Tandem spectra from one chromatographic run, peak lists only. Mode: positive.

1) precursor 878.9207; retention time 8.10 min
44.0497:203;
70.0645:724;
74.0607:203;
84.0472:203;
86.0978:886;
87.1009:305;
101.0763:203;
102.0564:1000;
114.0589:637;
120.0877:203;
148.0634:913;
159.0754:203;
171.0848:203;
186.0912:203;
187.0799:508;
188.0808:203;
200.1129:305;
201.1181:203;
215.1465:305;
258.1167:203;
259.0998:508;
276.1266:203;
300.1245:792;
301.1358:203;
347.1625:305;
401.2099:305;
413.2257:508;
514.2704:305

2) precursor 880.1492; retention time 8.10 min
44.0506:183;
70.0669:457;
84.0472:624;
86.0965:1000;
101.0735:274;
102.0579:457;
114.0574:457;
120.0831:365;
141.0666:183;
148.0651:457;
159.0772:183;
170.0588:274;
171.0793:365;
186.0951:183;
187.0741:545;
215.1506:365;
226.1239:183;
258.1190:274;
259.1134:183;
260.1052:183;
272.1454:183;
276.1266:183;
300.1294:756;
301.1334:183;
330.1463:183;
401.2184:274;
413.2314:274;
514.2704:365

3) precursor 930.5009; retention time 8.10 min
70.0669:222;
86.1017:559;
102.0621:222;
114.0589:525;
120.0862:222;
148.0668:370;
159.0843:296;
171.0811:222;
187.0780:1000;
188.0808:148;
215.1486:296;
272.1430:148;
276.1360:148;
300.1270:688;
302.1463:148;
347.1808:148;
385.2283:148;
401.2240:222;
413.2143:614;
414.2233:222;
514.2800:222;
515.2876:148;
598.9916:148;
689.9960:148;
722.8985:148;
741.3792:148;
747.3799:148;
747.7142:148

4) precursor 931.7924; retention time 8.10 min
70.0669:235;
84.0459:235;
86.1004:501;
102.0579:313;
114.0589:235;
120.0862:156;
148.0651:430;
159.0861:235;
171.0774:156;
183.1601:156;
187.0780:1000;
188.0750:156;
200.1089:235;
215.1486:235;
258.1167:156;
272.1338:235;
276.1290:156;
300.1294:959;
301.1382:235;
401.2043:235;
413.2228:391;
414.2233:156;
415.2222:156;
496.2647:156;
514.2800:391;
670.6274:156;
684.8337:156;
714.0236:235

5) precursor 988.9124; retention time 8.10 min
84.0472:273;
86.0991:586;
114.0589:628;
148.0668:364;
159.0861:182;
184.0799:182;
187.0780:896;
188.0808:182;
197.1380:182;
276.1430:182;
300.1343:593;
301.1358:273;
330.1489:182;
358.1650:182;
401.2240:182;
413.2114:896;
448.8587:182;
514.2831:364;
515.2908:182;
682.3204:182;
684.5983:182;
709.3633:182;
779.0794:182;
860.1758:182;
892.1224:182;
906.9634:182;
956.5412:1000;
956.8672:364

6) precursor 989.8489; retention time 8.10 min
70.0657:348;
84.0446:232;
86.0991:580;
148.0668:232;
159.0754:232;
171.0848:232;
187.0799:909;
189.0844:232;
272.1291:464;
300.1270:859;
301.1285:232;
319.1996:232;
330.1335:232;
347.1599:232;
348.1740:232;
385.2283:232;
413.2143:972;
414.2262:232;
470.2507:232;
514.2672:580;
515.2429:232;
599.2839:232;
709.3521:232;
956.5325:348;
956.8368:464;
957.2020:1000;
957.5325:464;
987.7169:348

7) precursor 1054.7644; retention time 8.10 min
70.0692:332;
86.0991:498;
114.0589:332;
148.0685:332;
171.0811:332;
184.0761:332;
187.0876:332;
300.1367:964;
301.1309:332;
312.9135:332;
385.2283:332;
386.2192:332;
401.2099:332;
413.2200:1000;
458.9880:332;
463.8271:332;
476.1878:332;
514.2736:332;
713.3740:332;
803.4305:332;
906.9761:332;
956.8716:332;
957.1890:664;
971.8190:332;
987.5446:332;
987.7080:332;
988.7639:498;
990.0370:332

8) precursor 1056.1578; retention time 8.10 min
86.0978:667;
102.0579:667;
187.0741:1000;
300.1294:1000;
366.8101:333;
371.1049:333;
385.2338:333;
413.2343:667;
414.2233:667;
418.6658:333;
445.2959:333;
454.6716:333;
514.2864:667;
515.2461:667;
727.5878:333;
918.4142:333;
918.7975:333;
919.1469:333;
925.4849:667;
927.5725:667;
984.4820:667;
1044.2479:667;
1052.9492:1000;
1053.3096:667;
1053.4509:667;
1053.7246:667;
1053.9026:667;
1054.5825:1000

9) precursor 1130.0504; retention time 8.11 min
70.0704:500;
187.0722:500;
260.1347:250;
274.1475:750;
354.1998:250;
355.1738:250;
413.2114:500;
514.2831:500;
1052.8398:250;
1053.1042:250;
1053.4373:250;
1053.5421:250;
1053.7018:250;
1054.7833:500;
1054.9111:1000;
1055.1028:500;
1055.2489:750;
1055.4498:500;
1055.9110:750;
1056.0343:1000;
1056.1896:750;
1056.5048:500;
1079.7638:500;
1081.8938:500;
1108.6790:500;
1112.7679:500;
1127.2540:500;
1128.4764:500

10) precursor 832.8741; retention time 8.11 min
70.0680:800;
84.0484:600;
86.0978:1000;
102.0579:600;
114.0574:1000;
120.0877:800;
130.0615:400;
142.1269:400;
148.0668:800;
171.0848:400;
187.1472:400;
200.1109:200;
207.1195:400;
215.1506:800;
258.1077:400;
272.1384:200;
276.1500:200;
282.1068:200;
283.1865:200;
300.1367:400;
330.1386:400;
355.0917:400;
401.2240:400;
402.2183:400;
413.2200:600;
549.2763:400;
577.2921:400;
672.3353:400

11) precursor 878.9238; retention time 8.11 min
84.0472:207;
86.0991:1000;
101.0693:207;
102.0550:345;
114.0604:345;
120.0877:207;
130.0551:207;
148.0651:345;
159.0825:138;
187.0780:545;
200.1089:207;
215.1444:276;
227.1352:138;
258.1190:207;
276.1313:276;
277.1364:207;
300.1294:419;
301.1309:138;
302.1341:138;
323.1816:138;
337.0640:138;
344.3924:138;
347.1756:207;
373.2142:138;
385.2173:138;
413.2257:276;
514.2768:345;
656.3287:138

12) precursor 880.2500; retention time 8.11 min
70.0669:521;
74.0619:137;
84.0433:274;
86.0991:1000;
101.0749:137;
102.0579:343;
114.0589:137;
120.0846:590;
148.0703:274;
159.0843:137;
171.0866:137;
172.0715:137;
187.0780:610;
188.0827:137;
215.1568:137;
226.1345:137;
258.1099:137;
259.1043:137;
276.1336:206;
300.1367:458;
301.1407:137;
330.1412:137;
347.1730:137;
385.2255:137;
401.2212:137;
413.2143:274;
514.2704:206;
781.0420:206

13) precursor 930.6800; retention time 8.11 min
44.0506:293;
70.0692:391;
84.0446:391;
86.0978:1000;
102.0579:293;
114.0574:293;
141.0683:293;
148.0617:488;
159.0861:195;
170.0478:195;
171.0830:391;
187.0780:893;
200.1129:195;
215.1424:293;
272.1407:195;
276.1383:293;
300.1367:793;
301.1407:195;
347.1547:195;
367.7015:195;
385.2283:195;
401.2184:195;
413.2343:391;
414.2233:195;
483.2026:195;
514.2545:391;
515.2716:195;
912.8560:293

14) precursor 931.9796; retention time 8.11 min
44.0497:122;
70.0669:183;
86.0978:1000;
101.0749:122;
102.0593:183;
114.0634:245;
148.0685:245;
159.0825:245;
170.0478:122;
171.0866:122;
187.0760:894;
215.1506:122;
272.1338:122;
276.1266:122;
300.1270:486;
314.1652:122;
330.1386:122;
347.1730:122;
401.2296:122;
409.6681:122;
413.2257:245;
414.2148:183;
496.2709:122;
514.2831:245;
515.2939:183;
526.2655:122;
654.5908:122;
677.5857:122

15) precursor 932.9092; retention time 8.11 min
70.0669:436;
86.1043:436;
101.0721:436;
102.0607:291;
114.0559:436;
141.0683:291;
148.0651:1000;
159.0825:291;
171.0866:291;
184.0875:291;
187.0780:893;
241.0871:291;
272.1338:291;
276.1336:291;
300.1392:582;
330.1361:291;
344.1421:291;
347.1599:291;
401.2212:291;
413.2228:727;
414.2262:291;
514.2831:582;
700.8399:291;
812.7349:291;
813.4322:291;
834.3963:291;
866.3365:291;
903.5300:291

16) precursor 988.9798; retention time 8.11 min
70.0645:366;
86.0978:628;
102.0621:488;
148.0634:488;
155.0492:244;
187.0760:610;
226.0880:244;
244.1012:488;
258.1235:244;
259.1066:244;
300.1367:924;
301.1285:244;
319.2121:244;
329.1461:244;
357.1550:488;
358.1570:244;
413.2343:366;
414.2090:244;
450.2473:244;
514.2800:488;
585.2443:366;
709.3820:366;
745.8630:366;
942.9763:366;
948.9802:366;
956.5108:1000;
956.8542:488;
981.7852:366

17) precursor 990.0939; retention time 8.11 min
72.0857:261;
84.0459:261;
86.0965:505;
114.0589:261;
120.0846:261;
147.1158:261;
148.0617:174;
171.0830:174;
187.0741:348;
215.1486:174;
218.1583:174;
228.1424:261;
272.1361:174;
300.1294:435;
319.2171:174;
320.2072:174;
330.1386:174;
331.1429:174;
357.1683:261;
413.2171:435;
414.2205:174;
514.2704:598;
581.3037:348;
709.3670:261;
956.5195:261;
957.1976:1000;
957.5238:646;
987.7919:261

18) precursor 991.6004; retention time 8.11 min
70.0692:667;
84.0484:667;
86.0978:667;
102.0579:1000;
184.0742:667;
186.0798:667;
187.0780:1000;
228.1381:667;
244.1012:667;
276.1290:667;
300.1343:1000;
413.2343:667;
442.2465:667;
470.2355:667;
514.2672:1000;
686.3019:667;
795.8320:667;
826.8344:667;
929.3539:667;
936.7161:667;
946.6567:667;
955.7156:667;
957.1846:1000;
957.5412:667;
962.6753:667;
984.2263:667;
987.3370:667;
989.0291:1000

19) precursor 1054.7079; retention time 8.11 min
86.0978:667;
120.0815:1000;
148.0668:667;
187.0914:667;
200.1069:667;
300.1319:1000;
408.1817:333;
413.2285:667;
414.1976:667;
415.2193:333;
429.1372:333;
514.2768:1000;
517.6223:667;
865.4597:667;
975.2173:667;
985.2229:667;
987.1339:333;
988.0746:333;
990.3555:667;
991.5278:667;
1020.8243:667;
1021.5698:667;
1035.3069:667;
1045.5563:667;
1046.3380:667;
1051.2352:667;
1051.5815:667;
1053.0450:667

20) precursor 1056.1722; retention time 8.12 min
86.0978:400;
102.0579:400;
148.0600:400;
187.0837:600;
300.1367:600;
413.2257:400;
515.2844:400;
672.1531:400;
850.1193:400;
874.9909:200;
875.4774:200;
877.4162:200;
943.2266:400;
1027.7150:400;
1043.8438:400;
1047.1064:400;
1047.2975:400;
1052.1057:400;
1052.3018:400;
1053.2319:600;
1053.3551:800;
1053.5011:1000;
1053.6198:600;
1053.9846:400;
1054.2266:400;
1054.4319:600;
1054.5642:600;
1056.1804:990

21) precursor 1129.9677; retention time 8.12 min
72.0822:113;
86.0991:113;
177.0925:113;
274.1475:169;
300.1319:169;
301.1260:56;
514.2545:113;
542.3027:56;
707.1716:113;
884.4489:56;
972.7699:113;
988.1453:56;
1035.4606:113;
1053.8022:113;
1054.7787:113;
1054.9202:113;
1055.1576:113;
1055.9749:169;
1056.0936:282;
1056.3677:113;
1056.5869:169;
1056.8428:56;
1057.0073:56;
1101.9462:113;
1122.2579:113;
1127.1927:113;
1128.3254:113;
1129.9735:1000

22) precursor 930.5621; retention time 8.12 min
70.0691:500;
84.0509:500;
86.1029:750;
102.0591:500;
114.0618:500;
148.0632:500;
187.0816:1000;
200.1067:500;
235.1168:250;
251.0508:250;
258.1186:500;
269.0495:250;
272.1450:250;
299.2021:250;
300.1290:1000;
301.1451:250;
347.1751:750;
387.2163:250;
413.2337:750;
443.2217:250;
514.2697:500;
561.3434:250;
564.9620:250;
569.1922:250;
595.9197:250;
609.5031:250;
742.0326:500;
915.6807:500

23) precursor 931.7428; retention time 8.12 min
70.0691:158;
86.0990:317;
102.0577:238;
114.0573:158;
148.0666:158;
159.0805:238;
187.0777:451;
200.1126:158;
215.1441:158;
244.1031:158;
258.1118:158;
300.1266:1000;
330.1382:158;
347.1699:238;
348.1761:158;
388.1544:158;
401.2094:238;
413.2137:317;
514.2761:158;
728.3755:158;
812.7498:238;
846.4384:158;
880.4523:158;
905.2996:158;
908.3425:158;
920.0875:158;
920.7526:158;
927.1347:158

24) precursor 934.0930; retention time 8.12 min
56.0514:400;
70.0656:400;
72.0821:600;
86.1003:1000;
102.0591:400;
104.0522:800;
114.0573:400;
120.0845:800;
136.0820:400;
147.1190:400;
155.0823:400;
187.0739:600;
215.1441:800;
229.1238:400;
230.0864:400;
244.1075:600;
259.1040:400;
278.1289:400;
300.1290:600;
319.2041:600;
347.1673:400;
357.1572:800;
362.1438:400;
375.2201:400;
443.2572:400;
450.2497:400;
470.2470:800;
709.3623:800

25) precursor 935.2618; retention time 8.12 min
56.0504:303;
70.0691:455;
72.0809:758;
84.0470:455;
86.0990:758;
87.0562:303;
102.0577:455;
104.0522:455;
114.0603:859;
120.0845:606;
129.0711:303;
136.0788:455;
187.0777:303;
218.1560:303;
229.0983:303;
244.1031:1000;
246.1163:303;
288.0909:303;
319.2117:455;
357.1678:455;
407.1682:303;
428.0630:303;
450.2527:455;
470.2410:606;
471.2441:303;
473.1834:455;
571.2998:303;
709.3623:455

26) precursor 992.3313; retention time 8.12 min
72.0868:1000;
86.0990:1000;
101.0705:1000;
102.0535:1000;
272.0082:1000;
319.2217:1000;
320.2043:500;
338.0396:500;
340.1409:500;
352.1340:500;
355.1892:1000;
356.7642:500;
357.2050:1000;
413.2137:1000;
442.2370:1000;
470.2410:1000;
608.2927:500;
757.8541:1000;
796.2830:1000;
806.3759:500;
807.4218:500;
810.4357:1000;
848.9261:1000;
934.0671:1000;
964.5193:1000;
971.4979:1000;
990.1108:1000;
992.3276:1000

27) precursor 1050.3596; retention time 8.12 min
86.0990:263;
120.0875:197;
199.1099:131;
218.1560:404;
229.0855:131;
244.1031:197;
312.1280:131;
319.2092:1000;
320.2193:131;
357.1652:263;
358.1938:131;
362.1465:131;
450.2616:197;
470.2470:358;
471.2289:197;
581.3063:263;
709.3660:329;
946.8414:197;
992.7084:131;
994.1125:131;
994.3563:131;
994.7285:131;
995.1275:131;
1003.0167:131;
1003.3550:131;
1005.8583:131;
1048.0785:197;
1050.3500:197

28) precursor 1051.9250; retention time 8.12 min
72.0833:312;
86.0964:312;
102.0563:312;
218.1580:208;
229.0940:208;
244.0987:1000;
246.1119:312;
319.2092:757;
320.2193:208;
357.1492:416;
470.2318:416;
571.2796:312;
581.3029:208;
582.2961:208;
631.2820:208;
709.3660:312;
745.8658:208;
808.4445:208;
955.4970:312;
963.1057:208;
965.8336:208;
968.3159:208;
968.9196:208;
972.1244:208;
1003.3817:312;
1049.3209:312;
1049.6168:312;
1050.4138:416

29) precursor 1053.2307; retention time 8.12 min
72.0809:455;
86.0977:455;
120.0829:227;
130.1126:227;
218.1539:227;
229.0834:227;
244.1031:227;
319.2217:341;
357.1705:341;
358.2044:227;
442.2636:227;
450.2556:227;
470.2440:1000;
473.1834:227;
528.2494:227;
529.2479:227;
581.2792:227;
709.3773:341;
710.3583:341;
711.3625:227;
746.4532:227;
859.9355:227;
883.8710:227;
972.3172:227;
994.7152:341;
1049.7352:341;
1050.9194:341;
1051.0378:341

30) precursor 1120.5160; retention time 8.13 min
86.1003:1000;
120.0814:667;
147.1156:667;
218.1560:667;
319.2142:1000;
450.2646:667;
470.2349:1000;
486.2342:667;
571.2863:667;
581.2928:1000;
710.3808:667;
851.5488:667;
955.5013:667;
958.5273:667;
965.5234:667;
972.5144:1000;
1019.8667:667;
1022.7051:667;
1026.5514:667;
1031.5331:667;
1038.5593:667;
1048.5835:667;
1048.7428:667;
1052.2821:1000;
1052.9889:667;
1053.1713:667;
1053.3126:667;
1077.2423:1000

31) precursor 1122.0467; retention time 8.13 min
101.0720:60;
244.0987:40;
319.2192:60;
357.1519:60;
470.2592:40;
581.3029:113;
709.3698:40;
795.9103:40;
969.5277:40;
972.5144:60;
972.9264:40;
994.5424:40;
994.7330:40;
994.9369:40;
1012.5463:40;
1038.5548:40;
1046.6412:40;
1057.3760:40;
1060.9801:40;
1061.1678:40;
1061.3784:40;
1119.2548:60;
1119.3817:80;
1119.6450:80;
1119.7955:60;
1120.3223:80;
1120.4446:80;
1122.0446:1000

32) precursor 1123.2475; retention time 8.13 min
244.0943:292;
319.2092:292;
357.1599:292;
450.2497:292;
471.2441:292;
712.3674:292;
808.4485:292;
947.9747:292;
972.5275:292;
1022.5479:292;
1025.9932:292;
1038.1472:292;
1060.5819:292;
1060.7559:292;
1060.9709:292;
1073.0581:292;
1079.3468:292;
1103.4894:292;
1105.1146:292;
1109.4030:292;
1109.5902:292;
1109.7821:292;
1116.6515:437;
1119.1090:292;
1119.5745:292;
1120.7975:1000;
1120.9150:583;
1121.1974:437

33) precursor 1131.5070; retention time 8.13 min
70.0656:263;
175.1228:132;
183.1522:132;
243.0262:66;
274.1541:329;
275.1556:198;
300.1461:66;
300.7624:66;
634.3578:132;
1118.1548:132;
1120.0118:132;
1120.6516:132;
1120.8492:132;
1121.9222:132;
1122.1718:132;
1122.2988:132;
1123.1700:328;
1123.3113:439;
1123.4432:262;
1123.5657:198;
1123.7635:132;
1124.9323:132;
1125.3658:132;
1127.9982:132;
1129.2399:132;
1129.6791:132;
1129.9767:132;
1131.5221:1000

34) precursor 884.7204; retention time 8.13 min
70.0656:667;
72.0821:1000;
84.0496:667;
86.0964:1000;
88.0398:1000;
101.0748:667;
102.0535:667;
114.0573:667;
120.0814:667;
186.0833:333;
186.8029:333;
187.0758:333;
214.1208:333;
216.0975:333;
217.1442:333;
228.1484:333;
229.0876:333;
244.1009:1000;
245.1098:333;
246.1207:333;
250.1320:333;
319.2142:667;
357.1864:667;
470.2440:667;
581.3029:1000;
582.3335:667;
709.3511:667;
808.4325:667

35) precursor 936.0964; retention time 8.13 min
72.0809:902;
86.0977:625;
101.0705:315;
102.0591:210;
104.0551:210;
114.0588:210;
120.0829:210;
187.0969:210;
201.0979:210;
216.1161:210;
228.0763:210;
244.1031:1000;
288.0885:210;
316.1782:210;
319.2142:315;
343.1724:315;
357.1545:315;
358.1512:210;
405.2364:210;
423.1718:210;
450.2497:210;
470.2440:315;
471.2472:315;
473.1803:210;
571.2998:210;
587.2648:210;
709.3735:420;
809.4398:315

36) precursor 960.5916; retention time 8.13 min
72.0785:41;
86.1016:41;
184.0739:41;
188.1441:41;
230.0970:41;
340.9890:41;
357.1360:41;
404.0462:41;
428.0601:41;
467.5234:41;
470.2470:82;
474.1407:41;
474.7897:41;
509.4051:41;
514.1964:41;
523.6920:41;
561.3668:41;
571.3032:41;
710.3284:41;
711.2350:41;
745.7661:41;
798.1202:41;
829.3770:41;
844.4401:41;
859.5523:41;
869.8881:41;
947.4512:82;
960.5864:1000

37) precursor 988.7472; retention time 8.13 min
70.0668:384;
72.0845:384;
84.0470:288;
86.0990:1000;
102.0591:288;
104.0522:288;
114.0573:288;
120.0845:384;
171.1268:192;
187.0854:192;
201.0959:192;
217.1525:192;
229.0898:288;
244.0965:384;
310.1547:192;
319.2092:815;
357.1519:578;
422.1692:288;
450.2556:384;
470.2410:703;
473.1864:288;
581.2996:537;
709.3885:288;
795.8984:288;
955.5057:288;
956.5182:288;
960.5995:288;
969.1251:288

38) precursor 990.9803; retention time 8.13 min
72.0821:949;
86.0964:1000;
87.0562:455;
102.0563:455;
120.0860:455;
137.0839:303;
216.1037:303;
218.1601:303;
229.0919:606;
244.1075:606;
319.2167:606;
321.2160:303;
357.1625:606;
425.2182:303;
443.2543:303;
450.2527:455;
459.2434:303;
470.2440:852;
519.1991:303;
536.2220:303;
581.2996:758;
709.3660:606;
795.9063:455;
808.4085:455;
955.5101:455;
956.5269:455;
957.5138:455;
988.9172:455

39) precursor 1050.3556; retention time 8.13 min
72.0809:800;
86.1003:600;
114.0603:600;
218.1622:400;
244.1031:400;
246.1185:400;
319.2117:1000;
357.1545:800;
450.2586:600;
470.2531:600;
571.2830:400;
581.3131:600;
638.2325:400;
709.3660:600;
745.8735:600;
746.3726:400;
783.3521:400;
808.4525:600;
809.4318:400;
825.2822:400;
830.4094:400;
874.3122:400;
874.8733:400;
945.4581:400;
955.5448:400;
1019.5346:600;
1022.5434:800;
1048.0420:600

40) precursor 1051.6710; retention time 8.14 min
72.0809:1000;
86.1003:600;
218.1643:600;
244.0987:1000;
246.1141:400;
319.2067:1000;
320.2143:600;
357.1572:800;
450.2586:600;
470.2470:800;
581.2961:600;
583.2970:400;
709.3660:800;
808.4445:800;
962.8484:600;
972.1200:600;
972.5187:600;
972.7291:600;
995.1452:600;
1006.0189:600;
1012.3495:600;
1012.5374:600;
1038.5457:600;
1048.4834:600;
1049.2936:800;
1049.4210:1000;
1049.5895:600;
1049.7352:600

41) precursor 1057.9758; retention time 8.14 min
72.0809:500;
86.0964:1000;
215.1359:500;
244.1031:500;
300.1363:500;
319.2117:750;
412.0604:250;
413.7996:250;
441.0409:250;
450.2378:250;
470.2410:500;
471.2411:500;
581.3267:500;
755.9171:500;
962.6914:500;
1009.8694:500;
1019.5346:750;
1034.4917:500;
1038.3555:500;
1047.9102:500;
1049.2891:500;
1049.5986:500;
1050.3910:500;
1050.5413:500;
1050.6598:500;
1050.8966:500;
1051.8035:500;
1051.9904:500

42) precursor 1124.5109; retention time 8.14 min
86.0977:1000;
319.2117:500;
470.2379:500;
544.7036:1000;
625.3006:500;
631.2114:500;
730.3757:500;
917.0079:500;
918.1872:500;
920.0832:500;
972.6371:500;
973.0623:500;
988.9261:1000;
1030.0081:500;
1038.3510:500;
1050.5549:500;
1053.7095:1000;
1056.8961:1000;
1057.4811:1000;
1057.9016:1000;
1058.3267:1000;
1058.4272:1000;
1060.7284:1000;
1074.5549:500;
1096.3256:1000;
1120.9150:1000;
1121.0469:1000;
1121.7762:1000

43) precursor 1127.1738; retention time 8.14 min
293.0834:201;
319.1966:201;
361.0588:201;
405.4713:201;
422.1808:201;
425.3979:201;
467.0556:201;
482.5411:201;
485.1006:201;
497.7115:201;
552.3793:201;
556.6252:201;
571.2998:201;
612.5462:201;
654.5827:201;
658.2842:201;
713.3542:201;
723.7858:201;
1109.6042:402;
1120.1012:402;
1123.5233:402;
1123.6410:402;
1124.2252:402;
1124.4326:804;
1124.5598:1000;
1124.8474:804;
1124.9604:402;
1125.2433:402

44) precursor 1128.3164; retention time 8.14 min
234.7958:333;
254.9246:333;
290.9101:667;
310.1448:333;
319.2067:333;
330.1893:333;
357.1466:667;
420.1561:333;
423.1227:333;
431.2966:333;
495.4910:333;
537.6744:333;
571.2930:333;
581.2216:333;
582.2894:333;
604.2441:333;
625.1881:333;
635.1616:333;
673.4354:333;
983.1185:333;
992.3364:333;
998.3398:333;
1006.1169:333;
1124.5834:1000;
1124.8427:667;
1125.5592:667;
1126.0166:667;
1126.7429:667

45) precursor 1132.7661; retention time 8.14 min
184.0739:666;
266.1344:333;
274.1588:333;
336.1302:333;
351.3801:333;
356.2309:333;
388.3067:333;
618.1031:333;
623.6640:333;
685.1602:333;
689.4636:333;
718.8714:333;
819.6235:333;
966.0126:666;
1006.8749:333;
1007.3120:333;
1097.1820:666;
1119.4475:666;
1121.7057:666;
1121.9834:666;
1125.0406:666;
1126.5731:666;
1127.3752:1000;
1127.5026:666;
1127.9132:666;
1128.3145:1000;
1128.5221:1000;
1128.6543:666

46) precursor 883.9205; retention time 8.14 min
52.0788:500;
84.0175:500;
86.0977:1000;
136.0608:500;
139.0292:500;
172.9980:500;
174.0700:500;
176.0372:500;
206.1981:500;
232.0840:500;
246.9572:500;
253.8421:500;
270.0811:500;
283.1201:500;
288.0624:500;
307.3102:500;
357.2025:500;
409.8669:500;
413.2054:500;
413.3682:500;
424.7491:500;
437.9947:500;
438.1682:500;
470.2382:1000;
483.4648:500;
488.2415:500;
497.2635:500;
687.9002:1000

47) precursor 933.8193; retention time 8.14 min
56.0493:400;
72.0821:600;
86.1003:800;
102.0578:400;
104.0551:400;
120.0815:1000;
136.0854:400;
186.0930:400;
187.0970:400;
218.1582:400;
228.1379:400;
229.0963:400;
244.1054:600;
246.1165:400;
250.1233:400;
293.1269:400;
319.2094:400;
357.1574:400;
358.1940:400;
375.2148:400;
450.2440:400;
451.2525:400;
470.2534:600;
471.2292:400;
571.2867:400;
581.3134:600;
711.3704:600;
745.8701:600

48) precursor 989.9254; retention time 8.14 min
72.0809:533;
86.0990:1000;
104.0508:320;
120.0845:533;
215.1216:213;
216.1059:213;
218.1644:427;
219.1619:213;
229.0963:213;
244.1032:427;
259.1087:213;
288.1030:213;
319.2043:647;
357.1548:427;
375.2230:213;
450.2470:320;
459.1924:213;
470.2351:533;
471.2292:213;
473.1837:213;
477.2522:213;
480.1826:213;
581.2999:320;
709.3740:427;
795.3994:320;
809.4402:320;
955.4976:320;
957.1838:533

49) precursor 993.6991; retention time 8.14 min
72.0797:1000;
86.1003:1000;
114.0588:1000;
357.1468:1000;
470.2351:1000;
690.2502:500;
709.3589:1000;
710.3026:500;
711.3442:500;
737.1600:500;
737.6104:500;
742.5615:500;
758.7989:500;
766.0165:500;
786.4748:500;
803.0913:500;
806.7156:500;
846.4511:1000;
905.8203:1000;
961.1315:1000;
972.0198:1000;
972.7122:1000;
973.1681:1000;
976.5161:1000;
987.8663:1000;
988.7543:1000;
990.2397:1000;
993.6966:1000

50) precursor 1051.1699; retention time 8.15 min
56.0504:231;
70.0668:231;
86.0977:347;
104.0537:347;
120.0784:231;
136.0772:347;
217.1049:231;
244.1010:231;
278.1220:231;
319.2119:1000;
357.1760:347;
450.2679:231;
470.2473:347;
471.2475:347;
478.7516:231;
492.0530:231;
575.3988:231;
581.3202:231;
701.3640:231;
709.3589:231;
745.8740:231;
808.4210:231;
883.9801:231;
955.4758:231;
962.6789:231;
971.9233:231;
1012.5469:347;
1049.2987:347

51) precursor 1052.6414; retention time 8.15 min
72.0833:500;
86.0977:500;
218.1540:500;
319.2144:1000;
357.1866:500;
450.2589:500;
470.2504:500;
471.2292:500;
571.2800:500;
709.3627:500;
746.3691:500;
808.4569:500;
932.8826:500;
962.3301:500;
965.5197:500;
1006.1888:500;
1015.6976:500;
1019.5397:500;
1022.2070:500;
1022.3732:500;
1022.8541:500;
1026.3674:500;
1038.7501:500;
1042.3315:500;
1046.1644:750;
1049.3624:750;
1050.5328:1000;
1050.7333:750

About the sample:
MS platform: ABI Sciex 6600 TripleTOF
Sample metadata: run type: pooled QC; chromatography: Reversed phase; ACQUITY UPLC BEH Amide (100 x 2.1mm,1.7um); material: Breast cancer cells; treatment: quality control; sample source: MCF-7 cell
Study: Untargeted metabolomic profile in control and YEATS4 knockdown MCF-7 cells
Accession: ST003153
